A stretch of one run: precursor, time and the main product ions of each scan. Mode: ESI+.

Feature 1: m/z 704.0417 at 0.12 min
STRONG (> 15 %): m/z 644.0119
WEAK (≤ 15 %): m/z 645.0090,622.0266,602.0322,582.0110,685.9769,540.0003

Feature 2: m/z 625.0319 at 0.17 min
STRONG (> 15 %): m/z 622.0288,623.0313
WEAK (≤ 15 %): m/z 540.0062,477.9891,558.0163

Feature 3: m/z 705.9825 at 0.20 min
STRONG (> 15 %): m/z 226.9510,216.9223,232.8958,158.9639,288.9220,242.9257,218.9185,96.9230,278.8870,112.8945,234.8952,90.9757
WEAK (≤ 15 %): m/z 206.8931,304.8974,280.8935,80.9481,203.0519,250.8678,248.8682,200.0418,98.9201,264.8517,280.0947,208.8905,294.8688,114.8947,191.0723,106.9511

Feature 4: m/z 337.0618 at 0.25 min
STRONG (> 15 %): m/z 337.0617,279.0565,204.0239,132.0027,203.0770,146.0193,175.0459,178.0085,233.0507
WEAK (≤ 15 %): m/z 221.0190,261.0451,138.0527,247.0657,160.0352,235.0685,221.0500,217.0546,221.0880,280.0609,96.9222,134.0184,164.0307,205.0298,182.0412,189.0608,204.0798,280.0888,174.0116

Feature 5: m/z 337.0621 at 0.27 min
STRONG (> 15 %): m/z 337.0619,279.0566,204.0236,132.0031,146.0193,203.0774,178.0083,233.0506,261.0446,175.0442
WEAK (≤ 15 %): m/z 160.0359,138.0530,217.0559,221.0184,221.0505,235.0658,247.0637,189.0616,280.0614,205.0248,182.0400,164.0295,191.0752,221.0869,289.0626,317.0610,203.0397,174.0155

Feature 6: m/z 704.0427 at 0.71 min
STRONG (> 15 %): m/z 644.0090
WEAK (≤ 15 %): m/z 645.0159,602.0142,685.9888

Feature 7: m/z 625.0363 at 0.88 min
STRONG (> 15 %): m/z 622.0288,623.0322
WEAK (≤ 15 %): m/z 540.0062,477.9889,558.0173

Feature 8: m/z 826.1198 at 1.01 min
STRONG (> 15 %): m/z 622.0279,188.0706,623.0311
WEAK (≤ 15 %): m/z 205.0977

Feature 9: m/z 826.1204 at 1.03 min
STRONG (> 15 %): m/z 622.0266,188.0701,205.0964,623.0331
WEAK (≤ 15 %): m/z 189.0733

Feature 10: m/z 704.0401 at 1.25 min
STRONG (> 15 %): m/z 644.0111,645.0139
WEAK (≤ 15 %): m/z 84.0807,602.0207,646.0208,622.0308

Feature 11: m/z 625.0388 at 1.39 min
STRONG (> 15 %): m/z 622.0286,623.0316
WEAK (≤ 15 %): m/z 540.0057,477.9890,558.0161

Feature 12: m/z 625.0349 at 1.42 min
STRONG (> 15 %): m/z 622.0288,623.0316
WEAK (≤ 15 %): m/z 540.0062,477.9896,558.0170

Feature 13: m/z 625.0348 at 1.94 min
STRONG (> 15 %): m/z 622.0291,623.0323
WEAK (≤ 15 %): m/z 540.0069,477.9902,558.0180

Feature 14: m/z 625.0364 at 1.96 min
STRONG (> 15 %): m/z 622.0289,623.0316
WEAK (≤ 15 %): m/z 540.0065,477.9896,558.0177

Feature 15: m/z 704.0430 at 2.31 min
STRONG (> 15 %): m/z 644.0112
WEAK (≤ 15 %): m/z 645.0158,602.0193,84.0821,622.0242,685.9872

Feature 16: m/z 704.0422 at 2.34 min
STRONG (> 15 %): m/z 644.0096,645.0220
WEAK (≤ 15 %): m/z 602.0237,84.0816,622.0278

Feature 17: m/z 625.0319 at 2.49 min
STRONG (> 15 %): m/z 622.0287,623.0317
WEAK (≤ 15 %): m/z 540.0062,477.9898,558.0174

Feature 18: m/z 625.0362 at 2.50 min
STRONG (> 15 %): m/z 622.0286,623.0317
WEAK (≤ 15 %): m/z 540.0069,477.9895,558.0166

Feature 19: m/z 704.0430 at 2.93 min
STRONG (> 15 %): m/z 644.0096,602.0244
WEAK (≤ 15 %): m/z 645.0084

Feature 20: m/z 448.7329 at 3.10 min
STRONG (> 15 %): m/z 225.0981,296.1349,133.0606,409.2179,208.0726
WEAK (≤ 15 %): m/z 86.0962,110.0703,197.1035,179.0941,87.0569,297.1386,350.1846,167.0934,278.1229,426.2437,410.2264,213.0472,226.1018,195.0844,197.1273,237.0957,143.1174,381.2376,125.0365,166.0630,84.0406,183.1116,364.2025

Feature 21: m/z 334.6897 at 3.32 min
STRONG (> 15 %): m/z 110.0713,260.1137,296.1342,86.0956
WEAK (≤ 15 %): m/z 225.0968,197.1024,278.1240,111.0716,223.1538,90.0517,178.1349,248.1122,152.0825,234.1351,251.1504,95.0613,290.1581,208.0740,191.0921,207.0874,199.1449,308.1385,143.1180,308.1732,159.0744,235.0821,232.1182,171.1114

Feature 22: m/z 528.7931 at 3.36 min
STRONG (> 15 %): m/z 364.2148,528.7913,187.1439,364.7170,175.1193
WEAK (≤ 15 %): m/z 355.6992,215.1378,356.2043,199.1082,143.1179,112.0851,484.3028,345.2275,188.1494,251.1651,227.1036,365.2166,269.1162,185.0936,506.7848,86.0982,366.1752,328.1976,413.7206,70.0649,232.1379,367.1809,383.2061

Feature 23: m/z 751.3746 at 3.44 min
STRONG (> 15 %): m/z 751.3796,261.0878,175.1188
WEAK (≤ 15 %): m/z 622.0324,729.9406,243.1385,518.2919,129.0504

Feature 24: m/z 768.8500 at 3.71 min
STRONG (> 15 %): m/z 645.3301,445.2512,758.4167,574.2906,187.0720,274.1057,646.3366,313.1146,175.1190,768.8504,460.1700,575.2959,331.1255,159.0746,759.4192
WEAK (≤ 15 %): m/z 145.0598,446.2548,446.1526,359.1180,632.2122,428.1377,256.0940,388.2309,647.3387,761.2665,432.1790,120.0796,331.2069

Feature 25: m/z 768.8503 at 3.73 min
STRONG (> 15 %): m/z 645.3342,445.2518,758.4100,187.0712,574.2930,646.3315,274.1024,768.8461,175.1203,313.1180,446.2580,759.4130,285.1179,446.1514,159.0756,242.0777
WEAK (≤ 15 %): m/z 388.2295,575.2999,145.0597,141.0665,120.0809,614.2057,460.1698,428.2292,102.0557,246.1077,331.1254,442.1541

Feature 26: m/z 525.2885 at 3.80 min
STRONG (> 15 %): m/z 525.2870
WEAK (≤ 15 %): m/z 470.2555,136.0777,70.0655,86.0968,486.2303,518.7820,157.1039,415.1889

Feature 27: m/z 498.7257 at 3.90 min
STRONG (> 15 %): m/z 120.0814,166.0859,352.1636
WEAK (≤ 15 %): m/z 110.0721,334.1489,121.0839,237.1337,225.0969,313.1529,167.0882,496.2146,351.1384,439.1917,369.1483,187.1085,353.1631,434.1729,209.1413,411.1982,308.1734,247.1192,450.2057,221.1297

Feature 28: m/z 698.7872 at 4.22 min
STRONG (> 15 %): m/z 120.0808,177.0869,240.1329,382.1732,497.1988
WEAK (≤ 15 %): m/z 159.0786,337.1536,622.0218,611.2411,235.1093,207.1118,121.0820,230.0788,306.1437,373.1368,549.1940,594.2105,549.2289,217.0965,593.2452,480.1657,187.0729,642.1956,383.1705,545.1919,644.0126,324.1513,412.1467

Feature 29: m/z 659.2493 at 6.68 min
STRONG (> 15 %): m/z 497.1966,479.1900,498.2022
WEAK (≤ 15 %): m/z 343.1993,480.1901,210.9698,188.0968,133.1051

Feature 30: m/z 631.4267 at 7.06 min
STRONG (> 15 %): m/z 335.1901,353.2001,317.1795
WEAK (≤ 15 %): m/z 354.2030,336.1935,318.1813,355.2065,337.1879

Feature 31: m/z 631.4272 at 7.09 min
STRONG (> 15 %): m/z 335.1900,353.2012,317.1794,336.1960,354.2062
WEAK (≤ 15 %): m/z 341.2095,318.1853,339.1836,355.2117,359.1915

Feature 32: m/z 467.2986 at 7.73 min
STRONG (> 15 %): m/z 294.3161,312.3298,295.3183,467.2996
WEAK (≤ 15 %): m/z 448.3184,392.2942,313.3280,283.1812,155.0101,119.0833,133.0835,296.3227

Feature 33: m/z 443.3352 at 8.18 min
STRONG (> 15 %): m/z 443.3352
WEAK (≤ 15 %): m/z 389.3397,441.2379,176.9933,390.3428

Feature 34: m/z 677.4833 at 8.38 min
STRONG (> 15 %): m/z 677.4830
WEAK (≤ 15 %): m/z 353.2687,373.2138,367.1873

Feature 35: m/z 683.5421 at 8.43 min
STRONG (> 15 %): m/z 353.2661,354.2683
WEAK (≤ 15 %): m/z 351.2260,352.2295,680.4359

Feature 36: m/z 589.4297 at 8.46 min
STRONG (> 15 %): m/z 589.4288
WEAK (≤ 15 %): m/z 589.3181

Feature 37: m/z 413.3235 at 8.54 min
STRONG (> 15 %): m/z 413.3237,337.2035,319.1954
WEAK (≤ 15 %): m/z 338.2102

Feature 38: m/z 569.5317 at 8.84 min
STRONG (> 15 %): m/z 569.5309
WEAK (≤ 15 %): m/z 317.2484,535.3347,513.2970,551.5203,184.8901,123.0409,195.0996,566.6285,318.2528,552.5253,567.4187,299.2392,131.0891,514.3106,533.3214,567.3857,313.2918,113.0750,331.3054

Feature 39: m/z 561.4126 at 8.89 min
STRONG (> 15 %): m/z 561.4138,559.1319
WEAK (≤ 15 %): m/z 559.3960,543.4052,337.2384,339.2496,281.1693,283.1895

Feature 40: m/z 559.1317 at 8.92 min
STRONG (> 15 %): m/z 559.1325
WEAK (≤ 15 %): m/z 301.0599,357.0671,557.3834,225.0410,356.0699,281.1790,287.0109,355.0680,301.2106,358.0648,223.0613,167.0573,284.0439,337.2314,283.1871,286.0132,359.0687,339.2555

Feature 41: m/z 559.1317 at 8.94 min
STRONG (> 15 %): m/z 559.1318
WEAK (≤ 15 %): m/z 357.0648,281.1775,301.0578,223.0648,225.0464,299.0598,358.0709,300.0609,339.2509,287.0063,80.9482,224.0679,543.4092,147.0642

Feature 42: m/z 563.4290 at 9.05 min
STRONG (> 15 %): m/z 339.2509,563.4281,561.4095,247.1686
WEAK (≤ 15 %): m/z 340.2528,561.1312,560.1272,109.0997,339.1899,209.0774,434.2489,282.2830,238.0315

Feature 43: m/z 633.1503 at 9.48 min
STRONG (> 15 %): m/z 633.1491
WEAK (≤ 15 %): m/z 357.0680,355.0695,356.0688,287.0110,285.0121,224.0660,358.0715,300.0607,225.0619,223.0620,299.0604,301.0610,343.0153,373.1039,281.0505,73.0468,286.0094,371.0977,359.0638,361.0251,359.0259,372.1004,167.0559,360.0269,226.0615,227.0404,374.0931

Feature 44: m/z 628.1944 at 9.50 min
STRONG (> 15 %): m/z 355.0702,223.0627,299.0621,285.0106,356.0713,357.0677,225.0422,359.0316,371.1012,281.0518
WEAK (≤ 15 %): m/z 266.9987,429.0868,224.0651,341.0187,360.0300,73.0468,300.0627,301.0588,303.0220,149.0452,297.0825,372.0987,286.0135,287.0060,167.0539,373.0861,625.0369,430.0941

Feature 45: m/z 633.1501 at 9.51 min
STRONG (> 15 %): m/z 633.1503
WEAK (≤ 15 %): m/z 355.0691,357.0670,301.0598,223.0645,356.0674,225.0605,287.0123,299.0598,358.0682,224.0628,286.0093,373.0983,361.0296,73.0468,281.0464,371.1024,285.0077,266.9991,629.4819,268.9981,167.0539,431.0800,300.0703

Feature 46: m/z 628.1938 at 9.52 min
STRONG (> 15 %): m/z 355.0698,223.0633,299.0625,285.0107,356.0715,371.1050,357.0689,359.0279,281.0536,225.0435
WEAK (≤ 15 %): m/z 266.9987,360.0222,300.0616,286.0090,224.0641,301.0593,341.0197,73.0482,429.0865,297.0844,625.0292,226.0417,303.0234,287.0078,167.0548,268.9843,282.0523,373.1015

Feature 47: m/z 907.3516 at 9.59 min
STRONG (> 15 %): m/z 907.3502
WEAK (≤ 15 %): m/z 283.0198,651.3811,886.3740,165.0922,887.3599,515.1877,627.5350

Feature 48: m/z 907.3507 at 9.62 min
STRONG (> 15 %): m/z 907.3501
WEAK (≤ 15 %): m/z 886.3785,887.3702,515.1984,119.0852,283.0203

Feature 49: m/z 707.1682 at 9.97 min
STRONG (> 15 %): m/z 707.1690
WEAK (≤ 15 %): m/z 357.0659,355.0703,356.0742,223.0643,299.0617,358.0677,359.0303,373.1028,361.0272,287.0065,301.0582,431.0909,285.0116,225.0654,360.0271,341.0148,224.0659,343.0172,372.1005,300.0629,362.0248,371.1034,169.0539,430.0869,227.0427,447.1116,268.0001

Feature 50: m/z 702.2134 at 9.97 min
STRONG (> 15 %): m/z 355.0702,223.0635,359.0279,299.0614,356.0719,371.1010,429.0901,285.0106,357.0678,225.0438
WEAK (≤ 15 %): m/z 341.0169,360.0317,281.0522,300.0645,267.0005,372.1027,430.0888,297.0825,224.0640,361.0250,73.0473,431.0837,286.0078,373.0924,149.0426,301.0632,167.0557,445.1181

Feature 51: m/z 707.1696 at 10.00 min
STRONG (> 15 %): m/z 707.1687
WEAK (≤ 15 %): m/z 357.0698,355.0709,356.0707,361.0273,225.0598,299.0629,359.0288,358.0686,301.0604,223.0637,224.0634,360.0279,430.0892,300.0656,373.0999,286.0102,371.1004,287.0093,343.0166,149.0435,285.0094,432.0869,372.1007,268.9986,281.0503,167.0578,431.0859

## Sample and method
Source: Homo sapiens
Acquired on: maXis
Material: blood plasma
Clinical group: HIV-, Lifetime MDD
Data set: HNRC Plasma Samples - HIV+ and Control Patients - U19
